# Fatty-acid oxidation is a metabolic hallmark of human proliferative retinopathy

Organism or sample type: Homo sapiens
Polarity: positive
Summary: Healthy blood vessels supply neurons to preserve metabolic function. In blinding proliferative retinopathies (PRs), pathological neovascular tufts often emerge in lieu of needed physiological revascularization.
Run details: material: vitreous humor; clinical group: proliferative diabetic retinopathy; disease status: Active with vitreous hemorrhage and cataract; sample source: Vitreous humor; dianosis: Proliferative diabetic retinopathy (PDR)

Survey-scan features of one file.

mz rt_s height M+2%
118.065 899 6.8e5 -
217.107 901 7.3e5 -
149.023 902 7.2e5 -
113.964 902 4.1e5 -
217.107 902 7.9e5 -
214.095 906 1.4e5 -
125.986 909 1.2e6 -
141.000 910 1.1e6 -
214.094 911 1.1e5 -
214.084 912 1.4e5 -
171.149 912 1.6e6 -
141.000 913 1.2e6 -
217.107 913 8.8e5 -
149.023 913 7.9e5 -
159.969 913 4.2e5 -
84.960 913 3.7e5 -
83.060 917 3.1e5 -
154.990 917 1.7e5 -
217.107 918 7.3e5 -
141.000 921 1.1e6 -
118.065 921 7.4e5 -
141.000 923 1.2e6 -
216.085 923 9.0e5 -
214.084 923 1.2e5 -
125.986 924 1.2e6 -
217.107 924 7.1e5 -
113.964 925 4.2e5 -
214.085 926 1.3e5 -
217.107 927 6.9e5 -
125.986 929 1.2e6 -
217.107 932 7.9e5 -
214.084 932 1.3e5 -
125.986 933 1.2e6 -
144.982 935 7.9e5 -
118.065 936 6.8e5 -
125.986 937 1.2e6 -
84.960 938 3.3e5 -
217.107 939 7.5e5 -
214.084 940 1.4e5 -
144.982 942 8.0e5 -
141.000 944 1.0e6 -
217.107 945 6.5e5 -
125.986 945 1.2e6 -
84.960 947 3.6e5 -
217.107 949 7.3e5 -
149.023 949 7.1e5 -
141.000 950 1.0e6 -
214.085 950 1.2e5 -
144.982 953 7.8e5 -
141.000 955 1.1e6 -
149.023 957 6.7e5 -
125.986 957 1.2e6 -
84.960 958 3.3e5 -
